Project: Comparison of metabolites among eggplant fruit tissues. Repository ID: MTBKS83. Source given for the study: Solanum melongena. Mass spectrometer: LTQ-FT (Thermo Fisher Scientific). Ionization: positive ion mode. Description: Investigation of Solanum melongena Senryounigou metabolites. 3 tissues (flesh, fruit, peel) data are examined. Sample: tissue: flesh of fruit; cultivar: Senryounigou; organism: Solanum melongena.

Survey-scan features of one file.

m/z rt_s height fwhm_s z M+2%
613.444 2606 1.1e3 30 1 -
775.517 2606 1.1e3 35 - -
1119.556 2606 9.7e2 87 - -
117.589 2606 7.8e2 73 - -
613.496 2609 2.8e3 49 1 -
590.331 2609 2.2e3 24 - -
954.494 2609 1.3e3 46 - -
775.561 2609 1.2e3 57 1 -
757.525 2609 1.0e3 35 - -
559.342 2609 9.3e2 35 - -
1123.816 2609 7.9e2 30 - -
379.025 2609 4.9e2 24 - -
306.740 2611 9.6e2 38 - -
1135.750 2611 9.1e2 85 - -
306.742 2611 8.6e2 24 - -
1133.662 2611 7.9e2 30 - -
573.272 2611 6.7e2 14 - -
775.600 2611 4.5e2 22 - -
954.555 2614 1.7e3 54 - -
380.038 2614 1.7e3 60 - -
1101.578 2614 1.4e3 242 - -
954.687 2614 1.0e3 38 - -
614.437 2614 9.1e2 19 - -
1102.831 2614 8.5e2 85 - -
810.350 2614 8.4e2 101 - -
309.998 2614 8.4e2 52 - -
614.471 2614 8.1e2 16 - -
685.449 2614 7.8e2 149 - -
955.661 2614 7.2e2 27 - -
561.820 2614 6.9e2 16 - -
376.019 2617 1.8e3 38 - -
775.477 2617 1.1e3 24 - -
1118.551 2617 1.1e3 57 - -
266.233 2617 1.0e3 54 - -
1133.834 2617 9.4e2 157 - -
613.445 2617 7.9e2 30 - -
775.496 2620 1.3e3 35 1 -
954.526 2620 1.2e3 68 1 -
939.594 2620 1.1e3 27 - -
379.030 2620 7.5e2 118 - -
707.448 2620 6.9e2 16 - -
188.018 2620 6.5e2 49 - -
654.510 2622 1.5e3 46 - -
615.489 2622 1.4e3 63 - -
775.456 2622 9.9e2 27 - -
308.001 2622 9.1e2 93 - -
937.531 2622 8.9e2 33 - -
955.496 2622 8.6e2 38 - -
954.449 2622 7.1e2 19 - -
1124.779 2622 7.1e2 24 - -
236.180 2622 6.8e2 79 - -
685.515 2622 6.1e2 46 - -
1120.786 2625 6.3e2 30 - -
1120.755 2628 1.4e3 52 - -
188.017 2628 9.8e2 81 - -
1132.870 2628 7.8e2 24 - -
338.333 2628 7.6e2 38 - -
1119.865 2628 7.3e2 54 - -
1121.731 2630 1.2e3 16 - -
955.560 2630 9.5e2 63 - -
810.460 2630 8.8e2 161 - -
235.176 2633 2.0e3 102 - -
959.572 2633 1.2e3 22 - -
1119.597 2636 8.5e2 35 - -
810.327 2636 8.5e2 125 - -
1119.630 2636 7.7e2 27 - -
378.016 2638 1.8e3 24 - -
609.267 2638 1.5e3 95 - -
378.051 2638 8.3e2 41 - -
810.392 2641 7.7e2 63 - -
376.010 2641 7.5e2 52 - -
709.516 2641 5.9e2 30 - -
1123.592 2644 1.5e3 82 - -
189.015 2644 7.1e2 11 - -
235.169 2644 5.1e2 30 - -
376.019 2647 1.9e3 54 - -
506.325 2649 1.9e3 16 - -
338.350 2649 1.3e3 57 - -
760.512 2649 1.1e3 125 - -
610.298 2649 7.2e2 43 - -
540.947 2652 2.7e3 52 - -
743.447 2652 6.9e2 49 - -
1133.653 2652 5.3e2 16 - -
1119.640 2655 1.3e3 14 - -
1123.782 2655 1.1e3 57 - -
780.555 2655 8.2e2 38 - -
707.431 2655 7.2e2 97 - -
469.354 2658 2.4e3 241 - -
338.346 2658 1.8e3 60 - -
810.852 2658 6.7e2 49 - -
236.184 2660 2.6e3 54 - -
541.281 2660 2.1e3 74 - -
552.356 2660 1.2e3 24 - -
236.176 2660 5.8e2 78 - -
709.500 2660 5.5e2 22 - -
1123.431 2660 4.7e2 22 - -
726.507 2663 2.5e3 100 - -
377.043 2663 1.4e3 27 - -
810.895 2663 1.1e3 112 - -
617.515 2663 8.9e2 50 - -
540.958 2663 6.5e2 30 - -
551.330 2663 5.2e2 25 - -
377.032 2663 5.1e2 11 - -
338.335 2666 9.0e2 39 - -
1101.826 2666 8.4e2 57 - -
761.516 2666 7.5e2 36 - -
376.015 2666 6.9e2 30 - -
811.376 2666 6.2e2 66 - -
338.353 2666 6.1e2 27 - -
378.016 2671 1.9e3 30 - -
1125.713 2671 1.0e3 74 - -
747.518 2671 8.6e2 71 - -
249.206 2671 6.5e2 14 - -
573.489 2671 5.3e2 52 - -
561.820 2674 9.8e2 86 - -
1124.788 2674 8.4e2 33 - -
608.274 2674 6.5e2 47 - -
339.349 2674 6.3e2 22 - -
610.309 2674 6.1e2 36 - -
740.548 2674 6.0e2 27 - -
469.362 2674 4.4e2 22 - -
1118.552 2677 9.5e2 67 - -
743.452 2677 7.4e2 37 - -
188.013 2677 3.3e2 16 - -
958.648 2679 1.2e3 36 - -
117.589 2679 9.1e2 41 - -
703.510 2682 1.2e3 38 - -
728.523 2682 8.4e2 41 - -
379.046 2682 6.8e2 53 - -
743.544 2682 5.9e2 28 - -
1102.644 2685 8.8e2 34 - -
1103.752 2685 6.4e2 48 - -
338.337 2685 5.9e2 37 - -
379.038 2688 2.9e3 96 - -
376.019 2688 1.8e3 14 - -
1104.707 2688 1.0e3 31 - -
570.827 2688 7.4e2 31 - -
710.472 2688 7.2e2 14 - -
810.851 2688 6.9e2 85 - -
687.462 2688 5.3e2 25 - -
1123.592 2691 1.4e3 78 - -
1140.703 2691 1.3e3 176 - -
687.515 2691 6.8e2 31 - -
1124.478 2691 3.4e2 28 - -
1494.750 2693 1.3e3 76 - -
704.523 2693 9.6e2 79 - -
540.593 2693 7.4e2 138 - -
189.015 2693 6.2e2 17 - -
1102.831 2693 5.1e2 20 - -
608.775 2696 7.2e2 23 - -
117.589 2696 6.8e2 59 - -
833.548 2696 6.5e2 22 - -
380.012 2696 4.5e2 31 - -
378.007 2699 4.6e2 51 - -
378.016 2702 1.8e3 20 - -
743.510 2702 7.5e2 40 - -
1133.572 2702 7.0e2 26 - -
1134.662 2702 5.2e2 17 - -
235.177 2705 2.4e3 86 - -
683.464 2705 1.0e3 23 - -
810.393 2705 6.5e2 20 - -
552.355 2708 8.4e2 34 - -
559.353 2708 8.3e2 48 - -
1124.765 2708 8.1e2 108 - -
776.232 2708 7.7e2 46 - -
304.647 2708 3.5e2 37 - -
741.528 2710 6.6e2 17 - -
376.061 2713 5.5e2 42 - -
609.268 2716 1.3e3 28 - -
1141.750 2716 6.2e2 26 - -
1119.696 2719 2.7e3 43 - -
611.288 2719 1.0e3 48 - -
871.553 2719 6.9e2 26 - -
761.518 2719 6.1e2 31 - -
378.039 2722 2.3e3 28 - -
380.023 2722 9.8e2 90 - -
607.265 2722 7.0e2 57 - -
1104.727 2722 6.4e2 17 - -
740.458 2725 1.4e3 31 - -
117.589 2725 8.7e2 57 - -
1123.434 2725 7.5e2 42 - -
685.445 2725 4.8e2 28 - -
709.499 2725 4.3e2 28 - -
379.038 2728 2.7e3 45 - -
378.016 2728 1.9e3 23 - -
693.449 2728 1.2e3 28 - -
189.015 2728 6.8e2 54 - -
610.233 2728 6.0e2 48 - -
235.189 2728 5.8e2 20 - -
381.041 2728 5.0e2 26 - -
376.019 2730 1.8e3 43 - -
551.357 2730 8.5e2 20 - -
379.030 2733 8.4e2 51 - -
377.027 2733 5.5e2 34 - -
1124.774 2736 1.2e3 48 - -
188.017 2736 9.2e2 68 - -
1133.660 2736 8.9e2 57 - -
710.473 2736 7.2e2 34 - -
1104.706 2739 9.4e2 68 - -
1103.650 2739 6.3e2 11 - -
378.016 2742 2.1e3 40 - -
1125.742 2742 5.5e2 31 - -
754.556 2745 1.3e3 65 - -
810.371 2745 1.1e3 375 - -
1119.821 2745 8.6e2 74 - -
1123.899 2747 6.0e2 17 - -
377.041 2750 1.9e3 71 - -
376.019 2750 1.7e3 17 - -
117.589 2750 6.3e2 71 - -
1125.565 2750 6.2e2 28 - -
707.430 2750 5.3e2 31 - -
1133.709 2753 1.7e3 23 - -
610.296 2753 8.4e2 23 - -
932.575 2753 6.9e2 17 - -
1121.730 2756 1.1e3 85 - -
308.001 2756 9.5e2 117 - -
1119.604 2759 7.7e2 63 - -
709.466 2759 5.6e2 31 - -
1125.601 2759 5.5e2 28 - -
871.475 2759 4.0e2 20 - -
753.553 2762 1.9e3 68 - -
933.635 2762 1.7e3 48 - -
1135.749 2762 1.2e3 28 - -
1102.580 2762 9.5e2 268 - -
380.022 2762 8.8e2 17 - -
610.308 2762 7.5e2 88 - -
376.019 2764 1.7e3 11 1 -
591.498 2764 1.5e3 74 - -
1123.816 2764 1.4e3 186 - -
376.048 2764 1.4e3 238 - -
1101.826 2764 1.0e3 45 - -
1118.550 2764 9.9e2 65 1 -
1118.857 2764 9.5e2 48 - -
1103.789 2764 5.7e2 40 - -
470.359 2764 5.6e2 45 - -
1119.822 2767 1.2e3 54 - -
382.030 2767 1.1e3 40 - -
236.184 2770 2.4e3 42 - -
708.468 2770 1.4e3 51 - -
1147.758 2770 8.3e2 54 - -
1132.614 2770 8.3e2 25 - -
1133.576 2770 6.4e2 37 - -
236.179 2770 6.1e2 54 - -
1132.790 2773 1.5e3 305 - -
1119.664 2773 8.9e2 40 - -
540.927 2776 5.4e2 66 - -
188.016 2778 8.3e2 34 - -
379.046 2778 5.9e2 57 - -
378.016 2781 1.9e3 20 - -
1118.777 2781 1.9e3 104 - -
1120.754 2781 1.3e3 34 - -
1133.792 2781 1.2e3 98 - -
1132.832 2781 1.2e3 209 - -
377.031 2781 7.2e2 54 - -
376.012 2781 5.4e2 14 - -
811.444 2781 4.8e2 28 - -
932.630 2784 2.7e3 71 - -
609.266 2784 1.3e3 203 - -
1133.878 2784 7.1e2 20 - -
611.287 2784 7.0e2 31 - -
871.473 2784 4.3e2 26 - -
747.505 2787 1.0e3 26 - -
1132.569 2787 1.0e3 57 - -
391.287 2787 8.2e2 38 - -
380.023 2790 1.2e3 37 - -
1132.653 2790 1.0e3 109 1 -
1119.633 2790 9.9e2 80 - -
1102.827 2790 7.0e2 58 - -
189.015 2790 7.0e2 26 - -
810.326 2790 6.2e2 17 - -
1120.790 2790 5.7e2 41 - -
764.531 2793 2.5e3 31 - -
585.452 2793 1.6e3 26 - -
569.828 2793 6.2e2 23 - -
235.169 2793 5.8e2 77 - -
811.375 2793 5.8e2 31 - -
1133.709 2796 1.8e3 55 - -
736.492 2796 9.2e2 28 - -
810.394 2796 8.9e2 44 - -
188.017 2796 8.2e2 66 - -
810.942 2796 8.1e2 156 - -
1118.579 2796 6.7e2 23 - -
1103.755 2796 6.7e2 62 - -
756.555 2798 6.9e2 26 - -
378.016 2801 1.8e3 11 - -
765.535 2801 1.3e3 23 - -
725.496 2801 9.5e2 34 - -
236.185 2804 2.1e3 32 - -
376.019 2804 1.7e3 31 - -
1123.761 2804 1.5e3 172 - -
1125.785 2804 7.8e2 17 - -
810.829 2804 5.4e2 40 - -
378.006 2804 5.3e2 52 - -
561.831 2804 4.6e2 44 - -
864.258 2807 1.3e3 12 - -
609.269 2807 1.3e3 23 - -
405.197 2807 5.7e2 29 - -
377.032 2807 5.4e2 26 - -
540.947 2810 2.5e3 58 - -
1101.638 2810 1.0e3 41 - -
382.029 2810 8.8e2 58 - -
607.266 2810 8.2e2 32 - -
810.348 2810 7.1e2 24 2 -
378.016 2813 1.8e3 24 - -
778.537 2813 8.4e2 18 - -
1125.597 2813 7.1e2 79 - -
1123.591 2816 1.9e3 119 - -
1123.780 2816 1.5e3 75 - -
1125.714 2816 1.3e3 29 - -
188.017 2816 6.5e2 66 - -
724.491 2819 8.4e2 57 - -
540.959 2819 8.0e2 35 - -
1103.674 2819 7.6e2 21 - -
1103.717 2822 1.9e3 29 - -
1120.695 2822 9.8e2 21 - -
1125.518 2822 9.3e2 41 - -
1125.742 2822 9.3e2 71 - -
380.047 2822 7.2e2 38 - -
810.892 2822 6.6e2 24 - -
380.013 2822 6.4e2 46 - -
1124.477 2822 6.3e2 52 - -
1123.900 2822 5.1e2 32 - -
727.510 2825 1.1e3 69 - -
1132.613 2825 8.9e2 61 - -
236.180 2825 6.8e2 75 - -
551.330 2825 6.1e2 23 - -
1141.750 2828 5.1e2 29 - -
810.326 2833 5.2e2 40 - -
1141.618 2839 6.7e2 23 - -
1125.556 2842 7.5e2 14 - -
561.835 2842 7.2e2 14 - -
1104.708 2842 6.4e2 17 - -
378.016 2845 1.6e3 20 - -
569.828 2845 6.3e2 31 - -
377.041 2848 1.7e3 124 - -
710.484 2848 1.4e3 107 - -
392.290 2848 1.3e3 8 - -
1494.720 2848 1.1e3 93 - -
376.053 2848 1.1e3 36 - -
308.001 2848 1.0e3 98 - -
570.828 2848 1.0e3 17 - -
117.589 2848 8.9e2 40 - -
377.022 2848 8.6e2 22 - -
810.828 2848 7.1e2 33 - -
703.509 2848 6.4e2 17 - -
1141.572 2848 5.6e2 46 - -
1102.830 2851 5.3e2 17 - -
540.591 2853 5.7e2 56 - -
382.030 2856 1.2e3 19 - -
195.639 2856 1.1e3 16 - -
1102.642 2856 9.8e2 63 - -
1124.822 2856 8.8e2 74 - -
728.523 2856 6.8e2 14 - -
391.296 2859 2.3e3 43 - -
1123.590 2859 2.0e3 63 - -
391.269 2859 1.8e3 43 - -
378.015 2859 1.5e3 19 - -
1102.581 2859 8.7e2 104 - -
811.377 2859 8.2e2 69 - -
195.644 2859 7.6e2 19 - -
436.289 2859 6.8e2 19 - -
391.277 2861 2.5e3 37 - -
625.458 2861 2.0e3 54 - -
610.260 2861 8.0e2 53 - -
811.443 2861 6.2e2 75 - -
1119.871 2861 5.8e2 19 - -
1118.854 2861 5.6e2 19 - -
509.287 2864 2.1e3 27 - -
195.641 2864 1.3e3 21 - -
1120.697 2864 1.0e3 19 - -
693.448 2864 8.9e2 21 - -
1125.560 2864 5.4e2 16 - -
1120.757 2867 1.0e3 55 - -
391.259 2867 7.6e2 32 - -
392.272 2867 7.0e2 49 - -
1134.797 2867 6.1e2 21 - -
195.642 2867 5.4e2 19 - -
195.640 2869 1.2e3 37 - -
391.253 2869 5.6e2 44 - -
435.251 2872 2.3e3 32 - -
999.559 2872 1.4e3 35 - -
1101.639 2872 1.2e3 33 - -
540.617 2872 8.3e2 18 - -
625.245 2872 4.2e2 21 - -
376.061 2872 3.7e2 32 - -
1123.782 2875 1.4e3 43 - -
195.636 2875 3.7e2 21 - -
435.775 2877 4.8e2 35 - -
743.452 2877 4.2e2 16 - -
1125.516 2880 6.1e2 47 - -
509.288 2883 2.3e3 33 - -
811.920 2883 1.3e3 80 - -
698.556 2883 9.9e2 28 - -
235.169 2883 7.5e2 36 - -
377.029 2883 5.9e2 83 - -
235.193 2883 5.7e2 28 - -
1140.702 2885 1.6e3 104 - -
609.269 2885 1.2e3 66 - -
872.554 2885 1.1e3 84 - -
1119.627 2885 5.2e2 16 - -
